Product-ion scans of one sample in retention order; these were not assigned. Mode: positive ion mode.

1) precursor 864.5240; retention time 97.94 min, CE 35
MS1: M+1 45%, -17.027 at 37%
329.2462:5 355.2297:6 415.1996:8 438.4113:5 463.1170:8 465.5378:6 473.5568:5 501.5145:11 533.4503:6 551.0624:10 569.2844:7 590.7499:6 627.2925:6 647.5105:6 665.3970:19 683.1829:63 683.8839:5 716.4978:10 725.2399:5 740.5704:10 741.5958:6 743.2224:21 759.2762:7 775.7228:9 811.4523:7 817.9561:6 845.7916:15 847.0799:100

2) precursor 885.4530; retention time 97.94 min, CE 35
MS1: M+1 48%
713.5212:6 721.5512:100 723.6114:4 727.6202:4 741.5937:4 750.3815:5 827.5633:4 866.9539:9 867.6611:7

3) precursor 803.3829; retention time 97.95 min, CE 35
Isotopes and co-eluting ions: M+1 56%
271.1612:100 491.3702:28 492.3582:39 493.4172:6 551.3578:6 552.4363:17 653.4581:4 671.2911:58 704.5432:7

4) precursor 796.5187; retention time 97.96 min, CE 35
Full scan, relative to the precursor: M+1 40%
341.3128:10 353.4069:7 435.3422:7 447.5494:13 468.4416:36 517.4830:7 519.6159:34 527.2539:7 529.3058:9 554.3019:11 570.6643:12 601.2390:8 625.4006:7 630.7100:10 634.5500:24 646.4839:7 647.5908:14 693.6872:16 698.6064:8 716.4875:24 734.4078:100 735.4971:44 737.4739:9 747.5616:8 777.3099:27 778.0505:20 778.6709:29 779.5574:12

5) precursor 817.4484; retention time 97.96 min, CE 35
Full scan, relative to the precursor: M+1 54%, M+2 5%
287.1699:16 397.0211:9 451.4567:10 466.1588:9 492.2927:10 505.5200:13 507.3932:100 535.5295:10 539.4102:23 551.4528:13 553.7084:12 567.3417:49 571.5473:9 598.5862:12 630.4657:10 637.4371:9 654.2899:37 655.5143:12 660.4243:10 680.5480:8 682.2133:12 689.4418:12 719.7352:15 759.7094:14 773.6475:9 781.3152:11 798.9094:85 799.7932:29

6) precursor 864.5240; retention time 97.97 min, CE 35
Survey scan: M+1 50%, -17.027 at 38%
273.1708:6 349.2258:8 353.2323:7 450.2445:10 465.3367:9 483.1339:11 501.3329:25 519.2516:10 560.9235:6 571.4405:6 647.4877:12 648.5306:7 662.3369:9 665.4296:12 683.1290:80 729.8634:6 743.3317:16 759.5848:6 763.6885:11 775.9505:6 789.7474:7 793.0469:8 803.6458:21 811.1967:16 829.3719:17 845.7254:12 846.7672:52 847.4728:100

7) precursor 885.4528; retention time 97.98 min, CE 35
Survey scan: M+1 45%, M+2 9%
721.5494:100 849.5433:4 866.2669:8 867.0560:5 867.7902:5

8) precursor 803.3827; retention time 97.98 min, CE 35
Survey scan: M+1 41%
271.1652:100 491.3497:24 492.3582:37 493.3386:9 551.4853:10 552.4356:14 653.5181:4 671.3048:61 704.6667:8 785.0527:5

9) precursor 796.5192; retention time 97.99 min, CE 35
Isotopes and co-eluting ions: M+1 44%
302.1608:14 342.6828:17 374.3145:22 451.3621:15 467.5480:41 484.0529:13 501.8491:11 519.4135:48 539.5511:14 577.2711:23 599.7035:13 606.4305:22 632.7193:11 634.0073:14 680.6285:11 716.1636:12 720.4156:18 728.7411:15 733.8042:32 734.5469:100 735.4926:76 738.7367:22 760.1674:20 761.3129:14 762.6874:11 777.7702:32 778.6210:41 780.2803:17

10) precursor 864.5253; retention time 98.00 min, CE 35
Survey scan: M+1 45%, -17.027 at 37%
269.0684:6 383.3096:11 414.0675:7 483.4755:12 501.4318:19 505.5276:5 519.2190:30 521.7885:5 551.2198:8 552.3059:8 563.3306:7 583.3277:11 595.5904:5 629.7571:5 630.4994:5 647.3343:8 665.3578:29 674.9363:8 683.0131:40 683.7274:10 701.0365:6 742.9649:9 745.9152:9 817.5175:5 829.2131:15 831.7508:6 845.6973:43 847.1714:100

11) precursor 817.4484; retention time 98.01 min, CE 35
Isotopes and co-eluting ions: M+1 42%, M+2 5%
327.3504:11 389.6592:12 419.2222:11 435.4908:22 443.3719:12 493.2413:9 498.1615:10 507.3884:100 527.1805:9 539.4995:11 547.5085:9 567.0471:73 571.5280:11 630.8988:14 631.6397:12 654.0353:25 654.7252:28 662.5798:9 716.4449:11 731.5034:17 757.6650:13 771.2272:12 772.1904:9 776.5435:11 781.0450:17 782.2805:21 798.6705:51 799.6334:63

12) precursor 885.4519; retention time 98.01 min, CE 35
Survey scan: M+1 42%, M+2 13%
589.7377:3 713.6887:4 721.5461:100 750.6639:4 849.5466:6 866.6017:12 867.6160:10

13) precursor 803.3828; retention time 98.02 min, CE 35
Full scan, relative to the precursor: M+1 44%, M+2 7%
271.0972:100 383.3203:4 454.1321:3 491.3356:29 492.3535:44 493.3445:7 551.4095:11 552.4240:15 653.2523:5 671.3577:62 704.5823:9 784.5050:3 785.5643:5

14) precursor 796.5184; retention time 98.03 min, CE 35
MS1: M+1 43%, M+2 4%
347.2881:10 449.3458:9 468.4337:23 469.4279:9 492.5875:11 495.5262:10 514.3298:8 519.2302:18 540.7627:12 613.5821:9 615.8341:14 632.2905:12 660.6909:9 670.3546:7 677.6506:7 681.8032:8 693.5795:11 696.4818:8 708.6893:11 710.5213:13 715.8187:12 716.5900:29 734.4539:100 735.6648:32 738.9921:8 753.2935:15 760.4905:17 778.2862:69

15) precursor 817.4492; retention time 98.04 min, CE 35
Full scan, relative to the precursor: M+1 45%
286.7726:21 473.5258:11 491.3309:11 503.4205:10 505.7958:10 507.2721:61 515.5160:9 527.2723:13 567.4028:59 617.3746:13 651.2553:10 654.5510:51 655.5332:11 672.9462:16 674.4942:13 683.3637:18 716.4677:14 717.5201:12 719.7004:18 729.5420:10 730.4293:28 731.6578:10 743.8327:9 771.7692:19 772.5767:15 780.6196:17 798.5433:58 799.4451:100

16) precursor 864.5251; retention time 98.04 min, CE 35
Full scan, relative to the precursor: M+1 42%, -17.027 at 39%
396.8916:5 466.0473:7 472.3738:7 483.1751:8 501.5812:26 519.0641:5 531.2325:5 551.3126:6 565.1848:5 567.1451:7 647.3912:7 665.4645:19 683.2601:51 691.5627:6 699.5781:13 702.5362:6 707.4691:6 743.2703:15 772.3975:5 780.3110:5 790.2383:6 800.4459:7 803.6613:13 811.3010:5 819.4044:10 828.8079:6 845.4257:23 847.1046:100

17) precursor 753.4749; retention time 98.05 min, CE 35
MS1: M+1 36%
341.1732:10 348.3171:10 405.1634:17 467.6692:17 496.5310:10 521.9050:15 536.4869:13 551.6860:15 553.2232:24 573.4357:10 585.6069:12 597.3085:15 601.4570:10 607.6423:19 621.1257:14 633.5536:11 643.7280:13 663.4318:11 665.6326:17 671.8450:10 693.8240:19 698.4327:15 703.4705:12 708.7624:11 717.5498:11 726.9924:10 734.7354:48 735.5229:100

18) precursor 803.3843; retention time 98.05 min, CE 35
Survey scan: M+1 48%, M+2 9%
271.1206:100 333.2884:3 491.3377:20 492.3837:32 493.3295:6 551.2912:9 552.3155:11 553.4864:4 653.3400:6 671.3457:56 704.5343:9 784.5486:3 785.4701:5

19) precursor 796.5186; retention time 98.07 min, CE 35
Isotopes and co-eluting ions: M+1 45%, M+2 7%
327.3739:7 375.3076:8 402.2468:6 451.4717:8 461.2552:7 467.3599:32 468.2103:14 485.0798:9 495.3581:7 506.7023:11 522.0872:7 579.3713:9 631.6382:7 633.6060:8 663.5519:10 695.9315:16 708.7947:11 716.5241:26 719.5873:10 734.2975:100 735.4433:21 750.5713:7 752.6506:11 762.5576:7 777.4115:15 778.4608:12 779.3000:8 781.1165:7

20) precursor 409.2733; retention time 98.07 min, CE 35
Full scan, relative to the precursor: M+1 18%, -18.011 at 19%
145.0660:9 159.1502:9 169.0241:8 173.1505:9 183.0413:10 199.1385:12 201.0547:24 203.1846:11 209.1577:25 211.2110:14 221.0951:83 226.9980:8 229.1306:15 231.1441:12 251.0274:8 263.2480:12 280.3088:10 281.2221:8 287.1830:27 289.2930:8 300.3007:73 317.3058:10 329.2413:15 335.2878:18 353.3206:13 373.2256:13 377.2321:12 391.3333:100

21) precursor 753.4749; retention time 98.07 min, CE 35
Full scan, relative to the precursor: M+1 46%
240.9330:13 250.0086:9 270.9747:8 334.2354:9 358.3251:8 396.6533:8 407.2295:15 422.1826:8 461.3966:14 463.3398:11 475.4987:9 501.6043:8 523.4586:14 524.5835:10 573.7206:14 578.3937:8 580.2571:11 581.6777:15 587.4279:12 589.5118:11 632.5855:9 660.7111:10 689.6495:10 693.8399:16 708.6888:19 721.6360:9 734.5278:100 735.6716:59

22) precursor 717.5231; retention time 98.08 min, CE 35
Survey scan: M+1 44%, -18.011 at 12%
221.2071:4 225.1290:4 377.4617:5 381.3912:5 407.4205:11 423.1416:5 429.4310:5 439.3397:18 463.3694:7 519.4650:100 533.3737:5 543.4009:6 569.7098:6 583.4574:54 587.7518:4 588.6459:7 599.5571:4 605.6572:12 617.6142:6 631.6058:5 657.6198:5 659.6931:6 681.3580:8 684.0770:4 685.5750:14 698.8921:12 699.5849:45 700.4751:6

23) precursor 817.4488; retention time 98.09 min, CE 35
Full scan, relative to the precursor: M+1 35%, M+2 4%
287.2039:22 349.2953:15 507.4296:100 527.1394:31 539.3672:18 557.5386:15 567.4222:44 571.1167:14 573.3851:13 585.7321:12 625.1331:29 630.4907:14 644.6595:18 647.8035:13 654.2560:74 655.2054:17 671.5696:16 719.4780:29 730.5790:31 731.5386:20 739.4775:28 745.5849:14 756.5582:18 773.8707:29 781.4389:18 783.6339:32 798.6722:53 799.6044:92

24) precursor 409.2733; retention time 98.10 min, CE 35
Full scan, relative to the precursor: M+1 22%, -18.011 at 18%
145.1216:11 146.9911:8 157.1133:8 173.1408:8 183.1109:8 199.1764:8 201.2093:20 203.1244:9 207.0968:12 209.1230:24 211.1260:10 213.1567:8 221.1832:90 229.1607:16 231.2465:8 234.1699:8 253.1841:12 263.2688:8 287.3013:29 299.3411:13 300.2396:74 317.1924:10 329.2990:13 335.3138:12 353.3411:13 373.3659:9 377.2805:10 391.3794:100

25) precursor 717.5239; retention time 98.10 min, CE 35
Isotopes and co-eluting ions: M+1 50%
221.2759:4 235.2001:4 407.2638:8 411.1633:4 425.3233:4 428.3915:4 439.3899:16 499.2271:6 510.2610:4 511.5012:4 519.3951:100 520.4856:7 555.6085:10 573.5118:6 575.6014:7 583.3858:49 587.3546:5 591.4312:14 605.4786:9 617.3900:6 659.5168:12 663.7141:6 671.6652:7 673.6147:6 698.7332:9 699.5470:55 700.5797:6 701.6233:9

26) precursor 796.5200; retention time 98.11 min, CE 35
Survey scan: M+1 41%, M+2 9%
281.3403:7 311.2814:10 341.1288:8 342.4081:22 407.3297:18 467.5149:12 468.5109:13 484.5578:10 491.4532:16 533.4724:11 541.3795:9 569.4459:11 596.6006:11 609.7248:9 613.4714:9 626.4215:11 633.5506:20 715.6096:11 716.3743:15 734.4435:100 735.3646:58 737.7063:10 751.0492:19 752.5044:14 759.9180:11 761.7110:7 777.2074:29 778.5198:30

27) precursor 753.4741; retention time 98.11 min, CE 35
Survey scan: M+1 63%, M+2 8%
312.0222:15 353.2769:11 387.3750:16 423.4399:11 438.0106:21 467.4625:12 486.4960:10 515.3435:10 522.3777:22 565.6317:19 589.8356:20 591.4374:11 596.0722:11 609.4783:27 619.3654:16 623.0178:13 629.5204:15 653.4289:24 655.4933:11 675.7507:26 678.8951:27 691.6736:11 693.1982:25 707.4642:27 717.8635:10 730.8962:12 734.6180:63 735.5889:100

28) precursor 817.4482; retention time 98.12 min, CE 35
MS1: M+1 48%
285.2311:23 287.1681:13 327.2728:14 452.4030:13 463.4954:11 507.4226:45 515.4042:13 519.3250:13 520.3431:19 522.4625:27 527.4300:14 539.3454:28 552.4106:15 654.5762:26 661.6183:14 687.5129:13 703.4976:19 716.8742:14 727.3973:15 730.2274:13 759.3219:23 771.3552:31 772.7579:20 781.5952:15 785.5718:12 798.5988:54 799.3980:100 800.0287:11

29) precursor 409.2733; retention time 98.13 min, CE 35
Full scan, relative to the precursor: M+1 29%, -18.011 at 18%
157.1898:11 165.0309:12 173.1954:11 175.0606:10 183.1190:10 199.0876:12 201.1824:27 203.1651:12 207.1479:12 209.1179:24 211.2311:11 215.1367:10 221.1031:80 229.2114:15 231.1338:15 234.0980:11 287.2046:37 293.1940:10 299.3476:15 300.2363:74 301.3042:10 317.2169:10 329.2523:13 335.2764:13 353.3461:19 373.2874:17 377.0586:13 391.3258:100

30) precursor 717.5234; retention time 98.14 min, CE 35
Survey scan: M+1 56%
221.1777:3 230.8515:3 327.3117:3 383.3051:4 407.4528:7 425.3382:5 439.2477:11 491.3546:3 519.3993:100 520.3881:4 538.9554:3 545.4814:4 549.3536:5 565.3090:3 567.3218:3 583.4154:29 605.3415:6 698.8882:11 699.7061:22 700.7986:3

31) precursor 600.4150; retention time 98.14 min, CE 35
195.1373:9 209.2267:7 221.1994:27 233.1588:15 273.3264:11 275.3127:8 299.2307:7 319.1001:9 337.3172:7 361.3627:8 365.3448:7 377.2471:10 378.2741:6 391.2791:15 392.3555:7 415.2551:16 507.3356:54 508.4241:19 525.5428:9 539.3674:7 541.4545:7 543.5392:7 557.4391:9 563.4879:13 564.4843:7 567.4891:12 581.4642:100 582.5024:64

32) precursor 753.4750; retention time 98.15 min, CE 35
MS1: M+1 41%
273.2805:11 359.4262:15 381.3390:11 419.3962:19 427.7919:13 491.5320:12 493.0503:10 527.0333:18 539.5956:11 561.1987:11 581.2523:13 589.6204:35 616.8988:12 641.5976:15 651.9890:17 679.2322:12 685.6743:15 691.8403:16 692.6275:33 693.6168:17 695.1602:24 707.3399:14 709.1249:17 709.8793:17 717.5814:14 734.5229:71 735.5317:100 753.4748:10

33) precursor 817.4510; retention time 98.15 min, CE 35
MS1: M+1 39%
270.9785:15 362.3167:18 457.5220:25 460.4462:17 503.4324:16 507.3539:18 519.4644:16 520.5414:21 523.4216:22 537.2868:16 539.3118:100 551.2023:18 566.3934:20 627.0732:23 637.5988:22 654.4586:60 655.3672:34 674.7098:27 682.5012:31 685.0179:21 729.5312:23 731.5143:54 770.3253:16 771.6091:51 781.1589:28 798.3306:25 799.1055:100 799.8143:33

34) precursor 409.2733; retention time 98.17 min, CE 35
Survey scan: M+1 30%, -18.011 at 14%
145.0787:10 147.0877:12 157.1312:10 159.1648:10 173.1293:10 191.1215:13 199.2238:19 201.1207:39 203.1321:13 207.2181:16 209.0947:24 211.2252:12 213.1269:10 221.1284:99 229.1488:14 231.2713:13 263.2610:14 287.3056:35 299.1174:11 300.2622:100 317.2491:11 329.3215:22 335.3200:20 353.3257:15 373.3862:12 377.3506:10 390.8705:62 391.4829:95

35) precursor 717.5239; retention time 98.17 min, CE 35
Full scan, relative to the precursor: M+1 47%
407.4091:6 423.0508:4 439.2906:19 485.5552:4 519.4331:100 520.5087:6 543.4501:4 555.5599:3 583.4654:22 591.4261:4 605.3478:6 659.5837:5 671.5125:5 698.4293:5 699.4366:16

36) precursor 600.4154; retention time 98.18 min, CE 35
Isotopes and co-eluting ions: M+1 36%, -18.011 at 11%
221.2245:25 233.1860:11 263.1065:13 287.3074:7 299.3231:12 351.2587:8 361.3881:7 365.3209:7 373.3200:7 379.2900:7 383.3169:7 391.3620:18 411.3828:7 415.2083:8 417.3857:7 425.4605:7 447.4196:7 451.3196:7 507.4622:31 508.4490:13 515.4367:8 525.3847:12 539.3565:8 557.5450:7 563.5460:13 564.5251:15 581.4374:100 582.4557:66

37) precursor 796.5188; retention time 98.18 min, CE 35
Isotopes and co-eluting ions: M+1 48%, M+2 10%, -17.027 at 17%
275.2408:13 341.2371:32 342.4218:14 405.9363:11 432.4377:13 450.4047:18 468.3290:34 523.3856:18 608.3597:12 613.7203:12 631.5266:11 633.2958:18 634.4405:13 635.8661:11 651.4545:12 654.1855:19 665.3527:20 698.2771:14 699.5358:13 704.3851:13 716.2831:24 733.5597:24 734.4587:100 735.5170:36 736.6414:22 764.6489:22 777.8640:69 778.8539:42

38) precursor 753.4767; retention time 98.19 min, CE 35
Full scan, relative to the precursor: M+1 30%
355.3687:20 393.2646:14 403.3631:15 419.3861:25 433.4072:19 494.3740:26 496.7997:24 498.2030:19 499.2234:18 529.6175:14 567.6442:25 574.5443:17 622.4409:35 639.8132:30 641.5406:15 664.8958:14 666.1931:20 679.6212:18 683.6404:17 684.9792:20 692.5689:23 693.6727:39 696.7793:18 707.6306:18 721.3151:19 734.4282:100 735.5252:90 736.1600:20

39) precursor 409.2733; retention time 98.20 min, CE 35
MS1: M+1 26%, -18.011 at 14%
145.1339:9 147.1597:11 157.1122:9 173.1201:10 175.0829:8 183.1194:9 199.1819:9 200.9705:28 203.2382:13 207.1268:12 209.0864:19 211.2230:13 213.1496:9 221.1535:80 229.2119:18 231.1579:17 237.1947:9 263.2910:12 287.1935:35 299.3509:13 300.2729:79 301.2145:11 317.2813:10 329.2569:16 335.2081:18 353.3611:23 373.4377:15 391.3713:100

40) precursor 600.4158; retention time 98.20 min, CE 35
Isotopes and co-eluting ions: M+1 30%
206.9691:12 211.0943:9 221.0611:27 233.1517:9 263.2704:9 287.2110:12 299.2693:9 313.3352:8 319.2628:8 359.3128:10 360.9058:10 365.4180:11 377.2738:9 378.4243:11 379.2775:11 391.2850:24 415.2996:13 441.3881:17 507.4487:40 508.5047:15 526.6035:9 527.5521:9 539.4545:11 557.4095:13 563.4199:13 564.4803:13 581.4974:100 582.5067:72

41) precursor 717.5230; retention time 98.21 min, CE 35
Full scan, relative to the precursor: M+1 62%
329.3501:4 407.2590:4 439.4095:21 475.3667:4 491.5131:5 503.1127:3 519.3642:100 520.3002:6 583.4631:20 587.5261:3 591.5473:5 671.5737:8 672.4786:3 699.5081:25 701.7227:3

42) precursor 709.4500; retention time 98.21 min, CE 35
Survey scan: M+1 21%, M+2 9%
252.0287:11 341.9443:8 349.3575:6 353.1987:8 369.3514:7 391.2563:7 398.1138:7 399.4243:6 405.3907:6 434.3070:9 455.4534:10 492.2046:6 579.2215:11 593.2313:6 597.3941:9 607.5151:18 621.5471:8 633.1116:6 635.6290:15 645.9924:6 649.7010:11 660.2309:12 663.4374:100 664.5869:13 677.3628:18 679.3959:9 690.3958:27 691.6034:38

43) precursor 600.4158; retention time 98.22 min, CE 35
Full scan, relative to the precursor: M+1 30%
221.0722:16 227.1705:10 233.0827:15 255.2218:15 273.3303:15 275.2103:12 299.2989:16 311.3140:10 329.2112:17 331.3753:11 361.3790:13 365.2770:10 373.4125:11 379.4435:18 380.3589:15 412.4301:10 415.3734:20 447.4160:13 478.3115:11 507.4457:11 508.3625:38 513.4061:10 527.3799:10 539.5434:14 557.4233:39 564.5051:16 582.4578:100 583.4420:79

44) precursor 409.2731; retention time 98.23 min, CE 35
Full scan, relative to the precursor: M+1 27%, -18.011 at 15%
145.1021:8 147.0154:8 159.0324:8 173.0480:12 197.1187:9 199.0386:8 201.1380:23 207.2057:10 209.0907:19 211.1317:8 213.2425:7 221.1157:83 231.1291:9 253.2621:8 263.2841:9 281.2191:8 287.2497:28 289.1868:7 299.1974:10 300.2222:69 301.2828:11 307.1362:9 317.2102:9 329.2811:14 335.3054:11 353.1835:17 373.1911:16 391.3802:100

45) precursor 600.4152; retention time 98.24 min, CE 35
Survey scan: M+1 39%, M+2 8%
209.2430:8 211.1143:8 221.1264:31 233.1471:24 237.1603:7 247.3022:8 273.0801:11 281.2431:8 287.2267:9 299.2166:13 319.2571:8 347.2938:8 365.2312:7 373.3514:14 377.2843:10 379.4077:9 391.4040:10 415.4002:13 507.3805:54 508.4399:13 515.3094:9 527.5303:8 539.4972:10 557.4676:7 563.4483:16 564.5032:8 581.4683:100 582.4974:73

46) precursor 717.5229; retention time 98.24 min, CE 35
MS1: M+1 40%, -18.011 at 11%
221.1496:4 407.3072:4 439.3571:14 519.4142:100 520.4515:8 583.3033:14 591.4606:4 672.2526:3 698.4971:4 699.4567:16

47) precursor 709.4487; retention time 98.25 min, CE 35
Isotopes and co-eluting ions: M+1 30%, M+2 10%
315.1726:7 347.2446:5 355.2495:5 387.0229:5 390.4199:7 423.4575:5 439.2933:5 503.3300:8 519.5533:7 521.4835:10 533.2817:5 541.7018:5 550.8527:5 556.1380:7 567.4075:6 591.0629:8 607.5605:8 608.4230:8 645.5418:6 648.5289:6 649.4344:9 651.4146:5 663.4037:100 664.5351:7 672.5920:8 677.6401:6 691.2009:30 691.8138:22

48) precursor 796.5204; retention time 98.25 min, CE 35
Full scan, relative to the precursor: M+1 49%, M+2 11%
303.0650:9 423.4103:20 439.4692:10 455.3356:8 496.4326:9 497.5199:8 536.3534:14 607.3138:11 613.6946:10 631.5584:13 632.6286:14 633.2703:44 633.9294:24 636.6238:11 651.9691:8 697.3376:8 709.7775:10 716.3378:22 722.4868:13 734.2963:95 735.4182:14 736.3700:26 737.4813:11 738.6872:11 740.5887:8 741.4508:20 778.3690:100 779.6302:8

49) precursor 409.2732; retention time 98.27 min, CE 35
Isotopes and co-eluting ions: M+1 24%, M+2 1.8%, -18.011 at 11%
145.0486:11 147.0748:9 159.1203:10 165.0581:15 173.1216:16 175.0750:10 199.1484:12 201.1686:27 203.1811:10 207.0547:15 209.2080:24 211.1422:16 213.2397:10 221.1844:86 229.1854:17 231.1798:12 263.2159:9 281.3345:9 287.2362:35 299.3606:16 300.2425:87 301.2649:9 317.3754:10 329.2773:17 335.2864:20 353.2644:13 373.2524:15 391.4085:100

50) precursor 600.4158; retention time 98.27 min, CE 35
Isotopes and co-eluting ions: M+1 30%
221.1587:25 233.1942:21 235.2260:9 249.2603:10 255.0393:11 273.2859:11 275.2352:12 281.3192:11 291.2435:8 299.3576:11 343.2521:9 365.3207:9 373.4626:7 377.2742:16 379.3211:12 415.3408:15 441.4496:8 447.3986:7 507.4931:52 508.4716:15 525.3688:8 527.5096:8 539.3852:16 557.5120:16 563.4673:14 564.4749:16 581.4593:100 582.4608:65

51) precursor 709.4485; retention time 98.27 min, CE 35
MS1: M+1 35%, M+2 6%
379.3772:15 433.3263:16 455.4909:17 461.3107:15 475.2608:10 493.4507:16 523.6103:15 525.3729:22 537.1644:12 551.6835:10 565.6683:17 576.1345:15 579.0699:10 585.1087:11 596.6793:12 606.8338:13 607.5869:18 622.1870:13 635.5658:14 648.6725:27 650.4861:13 651.5704:20 652.5005:10 662.6121:26 663.5638:100 664.4728:17 690.5139:54 691.5291:60

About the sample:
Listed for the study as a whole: Petroselinum crispum, blank sample
Acquired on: LTQ-FT (Thermo Fisher Scientific)
Run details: treatment: cultivation shelf grown, 34S labeled; tissue: shoot; organism: Petroselinum crispum; cultivar: Paramount
Data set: LC-MS analysis of parsley
